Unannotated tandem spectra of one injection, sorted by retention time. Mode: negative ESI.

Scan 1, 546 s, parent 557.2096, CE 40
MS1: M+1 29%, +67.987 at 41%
253.217 1000, 421.236 422, 489.222 200, 78.958 73, 167.010 48, 152.995 36, 112.984 31, 185.022 30, 110.984 28, 254.221 25

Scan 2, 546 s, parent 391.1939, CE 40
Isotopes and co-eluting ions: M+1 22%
391.194 1000, 174.031 799, 173.023 126, 158.036 79, 161.023 67, 218.224 61, 221.998 37, 175.035 31, 159.044 19, 145.029 18

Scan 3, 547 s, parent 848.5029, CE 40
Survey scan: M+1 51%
255.233 1000, 452.278 561, 227.201 321, 395.221 194, 78.958 74, 255.264 31, 453.281 30, 253.217 29, 256.237 28

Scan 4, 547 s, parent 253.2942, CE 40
63.303 1000

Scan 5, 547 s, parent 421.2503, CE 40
253.217 1000, 78.958 34, 185.021 30, 218.049 26, 110.984 22, 254.221 21

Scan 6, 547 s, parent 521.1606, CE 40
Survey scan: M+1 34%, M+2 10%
521.161 1000, 256.236 801, 78.958 628, 453.281 521, 196.894 501, 255.232 347, 193.907 341, 178.883 334, 267.233 321, 112.984 221, 179.891 200, 99.924 157, 152.995 141, 194.915 118, 116.927 113, 180.899 108, 110.984 104, 115.919 92, 464.277 89, 248.959 83, 253.217 80, 210.910 78, 167.010 55, 268.236 52, 164.995 51, 266.936 45, 249.933 40, 196.037 36

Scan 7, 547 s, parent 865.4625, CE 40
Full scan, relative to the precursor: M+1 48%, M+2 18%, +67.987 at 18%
253.217 1000, 421.236 442, 865.462 65, 78.958 44, 110.984 30, 254.219 30, 185.021 28

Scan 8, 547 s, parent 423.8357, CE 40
255.223 1000, 253.217 593, 254.220 512, 227.201 116, 256.226 63, 78.958 61, 110.984 40, 185.021 26

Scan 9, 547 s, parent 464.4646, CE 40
267.233 1000, 268.236 79, 78.958 67, 196.037 26, 140.011 23, 214.048 22

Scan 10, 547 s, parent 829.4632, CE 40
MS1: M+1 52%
152.995 1000, 407.220 690, 78.958 645, 253.217 287, 217.878 171, 421.235 126, 112.984 63, 217.904 59, 96.968 50, 646.851 26, 489.229 24, 539.158 23, 570.153 20

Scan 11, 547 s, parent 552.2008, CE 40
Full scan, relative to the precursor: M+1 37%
78.958 1000, 552.204 897, 152.995 683, 255.233 398, 196.894 294, 218.054 288, 179.891 234, 178.884 222, 141.959 160, 115.919 133, 99.925 128, 516.184 112, 235.917 101, 114.948 94, 534.194 84, 277.951 74, 267.231 72, 96.968 66, 116.927 65, 180.898 61, 205.930 59, 150.980 49, 167.010 49, 492.161 48, 409.234 48, 205.907 47, 268.235 44, 227.202 36

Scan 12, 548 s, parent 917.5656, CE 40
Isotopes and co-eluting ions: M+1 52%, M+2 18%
267.233 1000, 255.233 997, 464.277 680, 452.278 556, 78.958 119, 214.047 55, 196.036 50, 140.011 43, 268.236 42, 221.227 41, 256.236 41, 453.281 32, 465.283 28, 255.201 23

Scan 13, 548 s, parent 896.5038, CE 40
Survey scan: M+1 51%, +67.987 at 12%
255.233 1000, 253.217 634, 452.278 452, 421.236 223, 896.504 99, 78.958 82, 217.768 60, 256.236 38, 185.021 28, 214.048 28, 453.277 27

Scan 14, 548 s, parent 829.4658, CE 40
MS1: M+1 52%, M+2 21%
152.995 1000, 407.220 746, 78.958 586, 253.217 333, 421.236 129, 96.968 66, 218.784 65, 218.763 62, 112.984 50, 218.805 44, 171.006 28, 636.191 28, 218.860 25, 377.833 24, 182.225 23, 118.939 21

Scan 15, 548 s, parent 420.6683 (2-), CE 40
253.217 1000, 185.021 24

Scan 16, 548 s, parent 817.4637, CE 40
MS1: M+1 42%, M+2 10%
253.217 1000, 227.201 703, 421.235 449, 395.219 393, 78.958 91, 110.984 66, 167.011 64, 185.021 47, 254.221 32, 227.175 24, 253.248 21

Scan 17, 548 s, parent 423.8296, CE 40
255.223 1000, 253.217 576, 254.220 523, 227.201 109, 256.226 68, 78.958 56, 110.984 36, 185.021 27, 187.025 25, 218.807 20

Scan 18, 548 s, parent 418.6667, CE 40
219.062 1000, 351.077 142, 153.862 119, 98.888 118, 341.198 109

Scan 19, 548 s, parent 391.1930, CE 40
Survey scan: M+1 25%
391.194 1000, 174.031 826, 173.023 125, 217.831 112, 158.036 70, 161.023 56, 221.998 41, 217.805 35, 159.044 29, 175.034 26, 79.956 17

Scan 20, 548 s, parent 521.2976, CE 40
256.236 1000, 267.233 708, 78.958 600, 453.282 551, 196.894 440, 255.233 406, 178.883 297, 193.907 274, 464.278 231, 112.984 219, 521.295 208, 179.891 188, 116.927 128, 194.915 124, 152.995 120, 99.925 114, 180.899 111, 217.783 110, 110.984 91, 115.920 87, 248.959 80, 196.038 76, 210.910 58, 253.217 56, 167.010 55, 140.011 53, 164.994 45, 503.152 39

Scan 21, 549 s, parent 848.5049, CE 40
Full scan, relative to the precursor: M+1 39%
255.233 1000, 452.279 549, 227.201 338, 395.220 175, 78.958 81, 221.125 49, 221.145 47, 255.264 39, 256.237 29, 548.938 27, 478.828 25, 152.995 25, 127.840 25, 247.251 24, 198.078 24, 437.451 22, 94.091 21, 110.850 21

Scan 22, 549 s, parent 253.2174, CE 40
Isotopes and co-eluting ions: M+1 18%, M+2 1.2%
253.217 1000, 63.303 11

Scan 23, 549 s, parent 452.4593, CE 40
255.233 1000, 256.236 63, 78.958 33

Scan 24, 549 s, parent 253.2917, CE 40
253.218 1000, 253.283 12, 253.168 7, 253.268 6, 253.133 6

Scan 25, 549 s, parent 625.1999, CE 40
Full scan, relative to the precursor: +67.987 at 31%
267.233 1000, 253.217 744, 464.279 382, 421.235 348, 78.958 224, 489.221 204, 152.995 131, 112.984 126, 196.037 100, 140.010 39, 167.010 34, 223.767 29, 185.021 28, 223.745 27, 268.057 26, 422.239 24, 254.221 22

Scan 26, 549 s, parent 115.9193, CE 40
115.920 1000, 99.925 283, 100.924 10

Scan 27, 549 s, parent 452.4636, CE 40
255.233 1000, 256.236 68, 78.958 31, 214.048 25

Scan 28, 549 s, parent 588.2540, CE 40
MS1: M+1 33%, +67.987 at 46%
255.233 1000, 452.278 457, 112.984 199, 520.265 154, 78.958 115, 267.234 85, 248.961 70, 196.038 62, 152.995 58, 256.238 38, 140.011 37, 316.947 37, 464.280 36, 180.973 31, 223.165 23, 51.062 22

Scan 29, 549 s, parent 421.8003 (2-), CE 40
253.217 1000, 254.220 148, 185.021 31, 78.958 25, 110.984 24

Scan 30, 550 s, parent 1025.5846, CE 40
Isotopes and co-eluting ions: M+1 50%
152.995 1000, 78.958 789, 267.233 510, 560.299 261, 1025.589 227, 96.968 71, 253.216 55, 603.345 38, 993.558 38, 992.498 30, 268.236 26, 224.799 26, 282.019 22, 78.011 21

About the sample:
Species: Edwardsiella tarda
MS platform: Agilent 6470A
Strain: ATCC 15947
Medium: M9 minimal medium
Treatment: control (no arginine)
Time: 5 h
Material: Bacterial cells
This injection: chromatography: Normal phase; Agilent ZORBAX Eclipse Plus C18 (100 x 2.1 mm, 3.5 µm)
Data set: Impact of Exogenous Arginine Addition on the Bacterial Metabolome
